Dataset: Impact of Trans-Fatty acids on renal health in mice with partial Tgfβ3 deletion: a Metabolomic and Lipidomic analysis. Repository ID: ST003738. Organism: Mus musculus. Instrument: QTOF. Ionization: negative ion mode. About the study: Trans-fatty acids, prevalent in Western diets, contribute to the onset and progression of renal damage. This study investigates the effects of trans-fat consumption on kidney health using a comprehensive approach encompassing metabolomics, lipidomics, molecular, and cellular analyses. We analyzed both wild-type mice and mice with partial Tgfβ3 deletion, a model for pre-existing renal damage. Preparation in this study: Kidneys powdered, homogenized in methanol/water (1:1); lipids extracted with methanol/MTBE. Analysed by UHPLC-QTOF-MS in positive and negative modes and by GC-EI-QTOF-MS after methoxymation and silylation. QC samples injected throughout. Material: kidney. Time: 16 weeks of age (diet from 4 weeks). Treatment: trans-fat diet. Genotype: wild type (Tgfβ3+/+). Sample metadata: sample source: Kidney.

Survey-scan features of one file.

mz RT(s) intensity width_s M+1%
719.487 822 3.4e3 33 -
844.531 824 8.6e3 21 52
762.509 825 9.7e4 13 41
830.495 825 7.8e3 15 53
744.497 826 5.0e3 16 -
902.113 827 4.7e3 120 -
918.547 829 1.4e4 20 53
986.533 829 3.7e3 21 62
850.562 830 2.1e5 18 47
714.508 830 3.5e4 16 41
760.549 830 3.7e3 23 -
809.520 831 5.2e3 20 56
874.483 833 6.5e3 18 -
806.495 834 2.2e4 15 45
884.435 834 3.5e3 16 -
738.510 835 3.6e5 15 41
720.495 835 4.0e3 31 -
883.429 835 3.3e3 17 -
835.567 839 1.2e4 37 -
894.547 841 2.0e4 27 -
802.563 842 2.7e5 30 43
962.534 842 5.3e3 28 -
870.547 843 1.6e4 31 -
149.008 843 7.0e3 424 -
826.563 844 3.6e5 25 45
834.565 845 2.4e4 34 -
859.534 845 5.9e3 23 -
895.550 846 1.0e4 27 -
206.973 846 8.8e3 191 -
805.569 847 5.8e3 31 -
904.112 847 3.4e3 95 -
883.534 848 3.5e4 21 49
871.550 848 7.8e3 32 -
162.983 849 6.8e3 262 -
745.502 849 6.3e3 44 -
938.533 849 4.3e3 31 -
192.993 852 4.9e3 258 -
903.113 852 3.7e3 129 -
773.532 853 4.5e3 24 -
770.513 854 2.4e4 21 55
788.525 858 1.2e5 13 45
810.564 858 1.1e4 22 47
856.510 858 1.0e4 12 55
786.564 860 3.6e3 26 -
690.507 861 4.7e3 12 46
876.576 863 2.4e4 30 50
861.582 863 3.3e3 32 34
740.524 864 8.7e4 20 41
775.597 864 1.6e4 17 46
742.532 867 1.0e4 24 -
860.578 867 5.7e3 35 -
764.527 868 6.0e5 25 -
1045.935 868 3.6e3 370 -
767.536 870 1.1e4 55 39
718.538 870 6.9e3 39 41
778.563 872 3.5e5 28 42
843.540 872 7.8e3 22 59
909.446 872 5.8e3 25 -
914.533 872 4.9e3 31 54
765.529 873 2.8e5 23 23
832.511 873 4.0e4 26 45
900.498 873 1.0e4 28 49
894.480 873 3.4e3 27 -
846.547 874 1.8e4 32 47
165.041 874 4.8e3 210 -
910.451 875 6.5e3 26 38
968.484 875 3.4e3 30 60
896.562 882 7.6e3 32 -
828.577 883 1.2e5 31 45
814.500 884 7.1e3 15 49
791.541 884 5.4e3 13 -
746.514 885 8.6e4 15 45
721.502 885 7.4e3 27 -
830.581 886 1.5e4 31 -
920.562 887 1.1e4 34 -
897.565 887 4.0e3 30 -
752.523 888 5.9e3 14 47
852.578 890 1.8e5 32 47
921.565 890 6.0e3 34 -
762.565 891 1.9e4 30 46
782.497 891 1.1e4 38 48
790.512 894 1.2e4 14 46
722.514 895 1.6e5 14 41
858.491 896 3.6e3 14 53
716.523 897 2.1e4 17 48
698.513 898 1.6e4 25 42
810.563 899 1.1e4 22 53
784.509 900 3.5e3 48 -
904.567 902 1.6e4 24 52
836.583 903 2.7e5 22 47
972.554 904 4.6e3 24 64
872.563 906 1.8e4 27 48
804.578 907 2.9e5 26 42
923.630 907 4.5e3 13 53
869.554 908 6.9e3 29 -
807.587 908 6.7e3 32 23
909.547 909 1.0e4 18 51
940.549 909 4.9e3 28 -
881.602 909 4.4e3 27 30
801.612 913 5.2e3 25 62
789.584 914 1.1e4 33 -
610.541 914 4.2e3 12 43
772.530 915 1.7e5 22 45
841.519 915 6.5e3 24 -
908.504 915 4.3e3 25 -
861.558 916 9.9e3 25 54
885.552 917 2.1e5 19 47
812.581 918 5.1e4 25 46
953.535 918 8.4e3 22 61
840.516 919 1.2e4 24 -
788.581 921 2.4e4 31 -
808.513 926 2.4e4 33 47
884.504 926 4.7e3 20 -
860.580 927 9.2e3 23 -
790.540 928 7.2e4 21 47
858.526 928 7.0e3 22 54
748.530 930 1.8e5 20 41
724.528 930 1.6e4 19 44
816.515 930 1.3e4 24 50
862.596 932 4.4e4 29 51
742.540 933 7.0e4 14 42
878.591 933 2.6e4 34 55
930.581 933 3.6e3 34 59
223.028 935 3.8e4 509 -
239.060 935 1.1e4 433 -
912.466 937 9.5e3 17 47
91.022 937 6.3e3 310 -
766.542 938 9.1e5 17 47
834.527 938 6.8e4 19 47
902.513 938 1.6e4 20 51
224.029 938 8.4e3 421 -
225.026 938 5.0e3 339 -
896.496 938 4.8e3 19 83
911.462 939 8.3e3 17 -
980.455 940 3.4e3 21 50
970.500 943 4.1e3 28 -
761.577 949 4.0e3 11 -
830.593 951 1.2e5 33 45
764.581 951 3.1e4 36 42
854.593 952 1.7e5 27 48
808.607 952 1.4e4 35 51
922.578 954 1.2e4 30 56
898.578 955 8.7e3 36 50
833.596 955 3.4e3 40 -
814.595 957 7.1e3 43 47
990.564 957 3.4e3 33 68
700.529 959 3.4e4 20 39
887.564 961 2.8e4 22 49
702.540 966 5.9e3 24 35
816.655 966 4.3e3 12 52
862.655 967 4.2e3 11 53
838.598 968 1.1e5 27 47
860.589 969 9.3e3 19 49
906.583 972 9.0e3 30 51
976.131 974 3.5e3 122 -
810.530 977 1.0e5 66 -
833.513 977 5.0e3 72 -
787.532 978 4.5e3 94 -
811.533 980 4.6e4 66 -
832.510 980 9.5e3 71 -
911.559 981 4.9e3 25 59
803.628 982 1.6e4 24 52
786.528 982 9.3e3 84 -
886.605 984 5.4e3 26 -
774.545 985 1.4e5 16 45
842.532 985 1.2e4 18 51
900.497 985 3.4e3 77 -
860.542 986 4.1e3 16 -
910.519 986 4.0e3 20 -
792.557 987 4.0e4 14 46
807.594 987 8.8e3 31 -
859.589 987 3.5e3 44 -
1175.774 988 4.3e3 13 83
812.538 989 1.2e4 102 -
790.597 990 7.6e4 40 45
806.591 990 1.9e4 30 -
858.591 993 7.2e3 47 -
856.606 994 2.2e4 39 48
726.544 994 2.0e4 24 47
750.546 997 1.6e5 15 44
818.531 997 1.5e4 16 45
744.554 998 1.5e4 18 49
886.527 998 5.0e3 16 -
878.603 1005 5.1e4 15 48
841.614 1007 5.2e3 57 -
728.554 1007 3.7e3 31 36
753.558 1009 3.7e3 33 30
794.569 1015 1.2e4 18 48
638.573 1016 5.1e3 11 47
864.611 1018 2.0e4 46 -
865.615 1021 1.0e4 48 -
832.608 1027 6.0e4 33 45
816.611 1027 4.0e3 51 -
900.593 1029 5.9e3 35 53
897.630 1032 4.1e3 34 61
829.644 1033 3.3e4 33 54
1016.724 1034 7.2e3 13 61
828.655 1036 4.6e3 11 -
774.413 1037 3.5e3 16 48
776.560 1042 4.0e4 16 48
844.546 1043 4.6e3 18 53
904.617 1044 5.0e3 29 -
664.589 1054 2.5e4 12 44
763.505 1054 5.0e3 12 55
856.662 1055 1.0e4 45 -
373.954 1057 3.5e3 56 -
892.619 1058 2.3e4 14 51
728.560 1059 8.3e3 17 46
855.660 1061 1.9e4 44 -
790.401 1065 3.5e3 21 52
800.428 1066 4.6e3 22 48
781.504 1066 3.6e3 21 65
779.576 1067 4.0e3 43 -
690.604 1070 1.7e4 21 47
824.429 1071 9.6e3 17 51
805.504 1071 7.1e3 15 -
820.479 1071 3.9e3 14 62
834.457 1072 8.1e3 13 56
779.504 1072 6.2e3 15 56
810.453 1072 5.3e3 17 50
1094.929 1074 1.1e4 189 -
806.507 1074 4.0e3 14 33
854.672 1074 3.3e3 15 -
814.400 1075 6.1e3 20 50
888.623 1077 1.3e4 18 53
843.659 1085 4.3e3 28 -
789.546 1087 4.8e3 126 36
866.626 1087 4.1e3 40 61
792.610 1088 4.4e3 39 49
383.982 1092 1.3e4 356 -
831.660 1097 6.7e4 28 51
899.646 1097 8.0e3 30 52
678.604 1099 3.8e3 11 45
788.544 1100 1.0e4 131 -
666.605 1107 2.6e4 11 44
765.521 1108 4.7e3 12 55
906.634 1111 2.4e4 16 56
458.002 1117 3.7e3 200 -
856.685 1122 7.0e3 12 -
857.676 1138 4.4e4 66 -
890.638 1138 8.1e3 16 51
384.983 1140 3.4e3 229 -
858.678 1141 2.3e4 69 -
791.537 1141 7.2e3 12 51
692.620 1142 4.2e4 12 46
781.508 1142 5.0e3 11 51
682.592 1142 4.2e3 13 45
709.609 1142 3.6e3 13 51
925.662 1143 5.8e3 72 -
680.619 1150 5.2e3 12 44
845.674 1167 7.9e3 48 57
373.954 1168 5.1e3 232 -
694.636 1189 3.7e4 10 44
793.551 1189 5.4e3 11 53
783.523 1189 3.7e3 13 51
684.606 1190 3.3e3 12 52
861.696 1208 3.9e3 53 -
859.690 1212 2.6e4 49 52
927.677 1218 4.3e3 64 -
100.934 1284 2.6e4 1438 -
194.989 1355 5.5e3 152 -
244.985 1360 3.3e3 134 -
144.992 1361 3.5e3 123 -
242.986 1362 5.7e3 358 -
281.986 1362 4.2e3 149 -
381.980 1363 7.3e3 168 -
330.980 1365 7.9e4 293 -
230.986 1365 4.3e4 471 -
292.983 1365 8.0e3 137 -
581.966 1365 6.8e3 212 -
168.989 1366 5.4e3 205 -
550.973 1366 3.2e3 211 -
480.970 1367 7.7e4 222 10
494.969 1367 9.5e3 170 -
531.970 1367 7.6e3 218 11
762.948 1367 3.2e3 156 -
380.977 1368 8.5e4 217 -
430.974 1368 8.4e4 213 9
544.966 1368 1.5e4 210 -
444.972 1368 4.9e3 128 -
600.969 1368 4.4e3 197 -
118.993 1368 4.3e3 710 -
644.959 1369 3.3e4 246 15
594.963 1369 2.5e4 212 14
280.983 1370 6.4e4 337 -
580.964 1371 5.5e4 248 -
650.966 1371 4.4e3 442 18
530.967 1372 6.8e4 239 -
681.960 1373 5.5e3 545 -
331.983 1380 6.0e3 155 -
744.953 1382 4.6e4 533 -
694.956 1383 4.2e4 449 14
630.960 1386 4.4e4 581 14
156.997 1386 5.5e3 92 -
680.957 1392 3.7e4 695 -
98.955 1394 4.4e3 683 -
745.955 1396 7.2e3 436 -
278.987 1397 3.4e3 225 -
795.952 1427 7.3e3 666 -
180.974 1429 4.7e3 7 -
1144.925 1429 3.4e3 244 -
180.974 1450 4.5e3 19 -
88.970 1519 3.7e3 837 -
994.935 1534 1.9e4 879 -
101.941 1557 1.3e4 807 -
288.936 1566 4.2e3 641 -
91.912 1583 5.6e3 505 -
995.938 1584 4.3e3 823 -
164.928 1587 3.5e3 546 -
127.870 1588 5.7e3 461 -
145.932 1608 1.2e4 787 -
180.974 1617 5.2e3 189 -
125.873 1619 7.9e3 481 -
226.966 1653 4.5e3 741 -
838.940 1696 4.4e3 488 -
888.936 1747 4.8e3 401 -
132.868 1779 3.5e3 358 -
383.982 1786 5.4e3 303 -
221.947 1794 8.8e3 786 -
180.974 1802 6.1e3 150 -
373.953 1818 3.3e3 288 -
304.913 1866 6.8e3 663 -
738.947 1867 3.6e3 587 -
249.978 1887 3.5e3 784 -
134.865 1889 4.5e3 361 -
136.984 1897 3.5e3 206 -
938.933 1902 4.5e3 311 -
788.943 1903 4.1e3 502 -
988.929 1905 3.3e3 314 -
235.927 1927 9.0e3 787 -
156.895 1934 3.3e3 110 -
384.935 1937 7.0e3 47 -
656.884 1938 4.3e3 33 -
724.870 1938 3.3e3 30 -
248.961 1939 1.2e4 50 -
452.922 1939 6.1e3 36 11
316.948 1940 1.2e4 46 8
520.910 1940 5.8e3 35 13
160.893 1941 3.5e3 107 -
588.896 1942 6.0e3 31 -
805.984 1944 4.5e3 1097 -
119.036 1945 7.9e3 1062 -
966.001 1950 1.0e5 1206 -
162.893 1950 5.9e3 98 -
967.002 1953 1.8e4 1218 -
102.934 1954 7.3e3 39 -
1035.991 1956 9.6e3 794 -
394.891 1957 5.5e3 40 -
326.903 1958 4.1e3 41 -
121.030 1961 2.4e4 8 8
159.894 1961 3.4e3 90 -
197.061 1962 8.7e3 8 -
92.027 1962 8.4e3 8 -
290.090 1962 6.0e3 8 -
151.040 1962 4.9e3 7 -
213.056 1963 2.6e4 7 15
304.914 1963 2.4e4 5 -
288.936 1963 1.4e4 4 20
409.108 1963 1.0e4 8 25
93.035 1963 8.8e3 8 -
320.886 1963 7.3e3 11 -
134.865 1963 4.9e3 13 -
160.978 1963 4.5e3 23 -
132.868 1963 3.9e3 14 -
372.901 1963 3.7e3 5 -
333.077 1963 3.5e3 7 -
174.956 1964 8.0e4 8 4
130.966 1964 4.5e4 7 3
242.943 1964 9.3e3 715 -
317.082 1964 6.5e3 8 26
310.931 1964 4.8e3 717 -
164.928 1964 3.8e3 11 -
440.888 1964 3.4e3 5 -
347.093 1965 1.4e4 8 21
99.926 1965 7.1e3 15 -
96.961 1965 5.5e3 13 -
378.918 1965 4.9e3 725 -
888.937 1965 3.4e3 10 -
289.087 1966 2.6e4 9 -
485.139 1966 4.6e3 8 45
144.992 1966 3.3e3 23 -
125.873 1968 3.2e3 11 -
180.974 1972 7.0e3 177 -
342.979 1973 6.3e3 95 -
112.986 1975 2.8e4 40 -
392.976 1975 6.8e3 75 -
384.935 1975 6.4e3 30 10
452.922 1975 5.3e3 30 -
520.909 1975 5.1e3 33 -
248.961 1976 1.1e4 37 -
588.897 1976 5.9e3 28 -
442.973 1977 5.9e3 76 17
656.884 1977 4.1e3 25 -
316.948 1978 1.0e4 33 9
492.970 1979 5.1e3 76 -
542.966 1979 4.3e3 73 17
592.963 1982 3.5e3 85 -
102.975 1985 4.2e3 102 -
1033.990 1998 3.5e5 778 18
204.941 1999 3.7e3 83 -
